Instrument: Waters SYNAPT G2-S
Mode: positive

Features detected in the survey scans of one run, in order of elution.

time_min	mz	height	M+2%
12.96	698.614	3.5e2	-
12.99	88.995	5.4e2	-
12.99	425.330	4.8e2	-
12.99	125.965	4.7e2	-
12.99	413.297	4.5e2	-
12.99	313.905	3.6e2	-
12.99	116.967	3.5e2	-
12.99	752.618	3.4e2	-
12.99	689.505	3.1e2	-
13.05	717.585	5.5e2	-
13.05	187.092	4.5e2	-
13.05	483.385	4.5e2	-
13.05	191.086	4.4e2	-
13.05	577.219	3.8e2	-
13.05	123.071	3.8e2	-
13.05	133.969	3.7e2	-
13.05	126.060	3.5e2	-
13.05	239.087	2.9e2	-
13.05	218.102	2.6e2	-
13.08	788.637	5.4e2	-
13.08	340.358	4.7e2	-
13.08	733.558	4.4e2	-
13.08	138.060	4.0e2	-
13.08	615.466	3.8e2	-
13.08	159.061	3.2e2	-
13.08	399.279	3.0e2	-
13.12	658.501	4.7e2	-
13.12	469.361	4.0e2	-
13.12	89.053	3.6e2	-
13.12	665.535	3.3e2	-
13.15	245.148	5.3e2	-
13.15	521.336	5.1e2	-
13.15	282.281	4.8e2	-
13.15	720.550	4.8e2	-
13.15	367.265	4.6e2	-
13.15	611.203	4.3e2	-
13.15	197.125	4.2e2	-
13.15	439.350	3.6e2	-
13.15	451.182	3.0e2	-
13.18	215.100	5.3e2	-
13.18	305.247	5.1e2	-
13.18	123.049	4.6e2	-
13.18	135.073	4.6e2	-
13.18	570.473	4.0e2	-
13.18	535.266	3.5e2	-
13.18	537.365	3.4e2	-
13.24	69.986	5.4e2	-
13.24	139.100	5.1e2	-
13.24	482.415	4.5e2	-
13.24	377.335	4.5e2	-
13.24	139.117	4.3e2	-
13.24	169.103	4.2e2	-
13.24	176.114	3.7e2	-
13.24	565.368	3.6e2	-
13.24	104.064	3.0e2	-
13.24	205.116	2.7e2	-
13.27	610.203	5.3e2	-
13.27	427.311	5.0e2	-
13.27	230.137	4.6e2	-
13.27	142.980	4.4e2	-
13.27	216.833	3.2e2	-
13.27	721.523	2.9e2	-
13.31	377.328	4.8e2	-
13.31	281.051	3.1e2	-
13.34	761.598	5.1e2	-
13.34	160.081	4.4e2	-
13.34	213.107	3.2e2	-
13.34	522.610	3.2e2	-
13.37	350.260	4.5e2	-
13.37	550.637	4.2e2	-
13.37	661.520	3.9e2	-
13.37	88.995	3.2e2	-
13.37	113.054	2.9e2	-
13.41	229.139	5.5e2	-
13.41	429.096	4.4e2	-
13.41	127.080	4.1e2	-
13.41	205.141	4.1e2	-
13.41	142.092	3.4e2	-
13.41	706.554	3.0e2	-
13.41	228.228	2.6e2	-
13.46	285.242	5.4e2	-
13.46	702.522	4.5e2	-
13.46	479.283	3.8e2	-
13.50	123.071	4.7e2	-
13.50	840.332	4.1e2	-
13.50	762.601	3.5e2	-
13.50	219.170	3.3e2	-
13.50	146.992	3.2e2	-
13.53	197.125	5.3e2	-
13.53	703.567	5.3e2	-
13.53	619.404	5.2e2	-
13.53	150.060	5.0e2	-
13.53	592.141	4.6e2	-
13.53	322.180	4.3e2	-
13.53	133.070	4.2e2	-
13.53	159.060	3.5e2	-
13.53	607.379	3.1e2	-
13.56	166.128	5.2e2	-
13.56	206.100	5.1e2	-
13.56	469.339	4.0e2	-
13.56	295.202	3.8e2	-
13.56	399.332	3.8e2	-
13.56	572.435	3.7e2	-
13.56	201.085	3.4e2	-
13.56	205.117	3.2e2	-
13.56	605.422	2.1e2	-
13.60	419.322	5.4e2	-
13.60	183.117	4.6e2	-
13.60	700.596	4.5e2	-
13.60	178.128	4.1e2	-
13.60	734.566	3.2e2	-
13.63	685.457	5.1e2	-
13.63	747.572	5.0e2	-
13.63	203.101	4.3e2	-
13.63	537.180	4.2e2	-
13.63	354.287	4.1e2	-
13.63	152.093	2.8e2	-
13.69	256.129	5.2e2	-
13.69	142.979	5.2e2	-
13.69	733.550	5.1e2	-
13.69	200.089	4.9e2	-
13.69	85.069	4.5e2	-
13.69	615.467	3.7e2	-
13.69	399.254	3.5e2	-
13.72	243.132	5.4e2	-
13.72	139.081	5.0e2	-
13.72	788.631	4.9e2	-
13.72	551.520	4.9e2	-
13.72	227.100	4.7e2	-
13.72	93.037	4.4e2	-
13.72	523.352	3.9e2	-
13.72	327.202	3.6e2	-
13.72	705.558	3.5e2	-
13.75	365.208	5.3e2	-
13.75	147.062	4.4e2	-
13.75	535.265	4.1e2	-
13.75	803.637	3.9e2	-
13.75	273.165	3.6e2	-
13.75	745.619	3.4e2	-
13.79	483.377	3.7e2	-
13.79	309.185	2.7e2	-
13.82	684.595	4.8e2	-
13.82	413.297	4.6e2	-
13.82	467.384	4.5e2	-
13.82	114.084	4.2e2	-
13.82	864.733	4.2e2	-
13.82	381.181	2.9e2	-
13.85	138.060	4.9e2	-
13.85	159.060	3.8e2	-
13.85	401.367	3.6e2	-
13.85	184.030	3.1e2	-
13.91	154.092	4.8e2	-
13.91	479.285	4.5e2	-
13.91	775.613	4.1e2	-
13.91	576.119	3.1e2	-
13.91	209.099	3.0e2	-
13.94	722.574	5.4e2	-
13.94	658.502	4.9e2	-
13.94	135.085	4.7e2	-
13.94	703.479	4.7e2	-
13.94	193.122	4.2e2	-
13.94	459.281	3.8e2	-
13.94	332.334	2.9e2	-
13.94	791.509	2.8e2	-
13.94	142.984	2.7e2	-
13.94	593.361	2.6e2	-
13.98	689.553	4.5e2	-
13.98	612.521	3.6e2	-
13.98	735.559	2.7e2	-
14.01	205.116	5.4e2	-
14.01	402.363	5.0e2	-
14.01	397.276	4.4e2	-
14.01	947.238	3.5e2	-
14.01	220.113	3.1e2	-
14.04	174.072	5.0e2	-
14.04	244.128	4.6e2	-
14.04	661.522	4.6e2	-
14.04	203.125	4.2e2	-
14.04	824.351	4.2e2	-
14.04	162.071	3.5e2	-
14.04	467.236	3.5e2	-
14.04	356.074	2.8e2	-
14.04	341.249	2.8e2	-
14.10	620.525	5.3e2	-
14.10	227.100	5.2e2	-
14.10	948.784	5.1e2	-
14.10	93.038	5.0e2	-
14.10	152.096	5.0e2	-
14.10	326.217	4.7e2	-
14.10	126.060	4.2e2	-
14.10	196.151	3.8e2	-
14.10	654.627	3.3e2	-
14.10	395.170	2.9e2	-
14.13	232.152	5.4e2	-
14.13	68.042	5.3e2	-
14.13	214.249	5.2e2	-
14.13	335.129	4.3e2	-
14.13	255.132	4.2e2	-
14.13	233.072	3.8e2	-
14.13	411.315	3.2e2	-
